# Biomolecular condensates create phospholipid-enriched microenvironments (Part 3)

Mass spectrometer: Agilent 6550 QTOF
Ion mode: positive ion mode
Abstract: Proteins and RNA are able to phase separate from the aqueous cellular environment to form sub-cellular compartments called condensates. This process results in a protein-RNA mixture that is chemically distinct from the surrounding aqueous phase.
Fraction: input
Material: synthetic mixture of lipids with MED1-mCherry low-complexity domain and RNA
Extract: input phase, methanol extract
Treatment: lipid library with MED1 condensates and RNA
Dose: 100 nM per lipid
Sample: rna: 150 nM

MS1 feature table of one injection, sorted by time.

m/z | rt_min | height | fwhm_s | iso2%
295.199 | 4.87 | 3.6e4 | 225 | -
265.140 | 4.89 | 4.1e4 | 18 | -
931.194 | 4.89 | 2.0e4 | 22 | -
215.104 | 5.12 | 3.6e4 | 19 | -
549.417 | 5.27 | 3.7e4 | 28 | -
1080.798 | 5.30 | 4.5e4 | 25 | -
371.228 | 5.35 | 3.5e4 | 17 | -
1052.766 | 5.48 | 2.1e4 | 9 | -
1124.824 | 5.78 | 5.3e4 | 14 | -
350.059 | 5.88 | 3.8e4 | 77 | -
173.092 | 5.88 | 2.0e4 | 9 | -
557.414 | 5.93 | 3.2e4 | 13 | -
1096.792 | 5.93 | 2.4e4 | 7 | -
208.170 | 6.11 | 3.0e4 | 193 | -
1168.850 | 6.18 | 4.5e4 | 14 | -
235.180 | 6.21 | 4.5e4 | 98 | -
579.427 | 6.31 | 4.8e4 | 14 | -
1140.818 | 6.31 | 1.9e4 | 5 | -
1212.876 | 6.53 | 3.3e4 | 11 | -
921.244 | 6.62 | 3.6e4 | 26 | -
312.191 | 6.71 | 1.9e4 | 22 | -
317.056 | 6.71 | 1.9e4 | 14 | -
1256.903 | 6.84 | 2.4e4 | 6 | -
764.136 | 6.92 | 4.9e4 | 20 | -
141.066 | 6.94 | 2.2e4 | 7 | -
249.108 | 7.00 | 4.0e4 | 40 | -
173.092 | 7.07 | 2.4e4 | 113 | -
609.145 | 7.19 | 4.0e4 | 19 | -
901.237 | 7.20 | 3.8e4 | 23 | -
629.152 | 7.20 | 1.9e4 | 6 | -
331.260 | 7.34 | 2.0e4 | 6 | -
190.090 | 7.39 | 2.2e4 | 96 | -
372.078 | 7.40 | 1.9e4 | 60 | -
667.480 | 7.55 | 5.2e4 | 12 | -
427.389 | 7.75 | 3.3e4 | 10 | -
425.374 | 7.75 | 2.2e4 | 8 | -
689.493 | 7.82 | 4.2e4 | 11 | -
143.118 | 7.85 | 1.6e4 | 42 | -
148.097 | 7.87 | 2.7e4 | 9 | -
176.094 | 7.88 | 1.7e4 | 6 | -
259.130 | 7.90 | 2.9e4 | 12 | -
323.135 | 7.90 | 1.4e4 | 10 | -
253.134 | 7.90 | 1.4e4 | 6 | -
275.111 | 7.92 | 1.6e4 | 8 | -
629.153 | 7.93 | 3.0e4 | 66 | -
132.102 | 7.93 | 2.8e4 | 9 | -
943.225 | 7.95 | 1.3e4 | 32 | -
331.054 | 7.96 | 2.6e4 | 69 | -
161.096 | 7.96 | 1.3e4 | 9 | -
565.083 | 7.96 | 1.3e4 | 13 | -
60.054 | 7.98 | 1.5e4 | 12 | -
321.315 | 8.03 | 2.0e4 | 4 | -
222.148 | 8.03 | 1.5e4 | 71 | -
403.085 | 8.05 | 1.8e4 | 21 | -
589.087 | 8.05 | 1.5e4 | 6 | -
393.058 | 8.05 | 1.2e4 | 26 | -
711.506 | 8.08 | 2.6e4 | 13 | -
301.141 | 8.10 | 1.5e4 | 5 | -
102.055 | 8.11 | 4.4e4 | 18 | -
362.059 | 8.11 | 3.0e4 | 31 | -
226.189 | 8.11 | 2.0e4 | 60 | -
130.050 | 8.13 | 5.1e4 | 17 | -
208.047 | 8.13 | 2.2e4 | 30 | -
89.070 | 8.13 | 1.8e4 | 94 | -
230.064 | 8.15 | 3.7e4 | 22 | -
132.102 | 8.15 | 2.4e4 | 9 | -
144.066 | 8.15 | 2.0e4 | 16 | -
394.260 | 8.16 | 1.1e4 | 20 | -
748.538 | 8.18 | 2.0e4 | 13 | -
747.535 | 8.21 | 4.5e4 | 13 | -
307.201 | 8.26 | 1.3e4 | 69 | -
240.232 | 8.26 | 1.1e4 | 4 | -
264.196 | 8.28 | 9.0e3 | 10 | -
188.091 | 8.31 | 1.3e4 | 62 | -
324.217 | 8.31 | 9.2e3 | 6 | -
261.146 | 8.33 | 1.9e4 | 10 | -
733.520 | 8.33 | 1.7e4 | 13 | -
359.184 | 8.33 | 1.1e4 | 9 | -
177.087 | 8.35 | 3.7e4 | 85 | -
229.119 | 8.35 | 2.3e4 | 13 | -
314.183 | 8.35 | 1.7e4 | 10 | -
764.136 | 8.35 | 1.2e4 | 10 | -
229.141 | 8.35 | 1.0e4 | 8 | -
347.183 | 8.36 | 4.6e4 | 27 | -
332.184 | 8.36 | 2.6e4 | 29 | -
319.137 | 8.36 | 1.9e4 | 7 | -
337.063 | 8.36 | 1.1e4 | 14 | -
376.211 | 8.36 | 1.0e4 | 6 | -
425.288 | 8.38 | 1.7e4 | 43 | -
153.064 | 8.38 | 1.3e4 | 19 | -
167.080 | 8.38 | 1.0e4 | 5 | -
249.185 | 8.38 | 9.7e3 | 7 | -
168.102 | 8.39 | 1.4e4 | 28 | -
205.159 | 8.39 | 9.5e3 | 9 | -
214.032 | 8.41 | 1.9e4 | 8 | -
102.091 | 8.41 | 1.8e4 | 64 | -
243.195 | 8.41 | 9.8e3 | 11 | -
391.019 | 8.43 | 2.9e4 | 19 | -
192.050 | 8.46 | 3.9e4 | 11 | -
249.108 | 8.46 | 3.5e4 | 21 | -
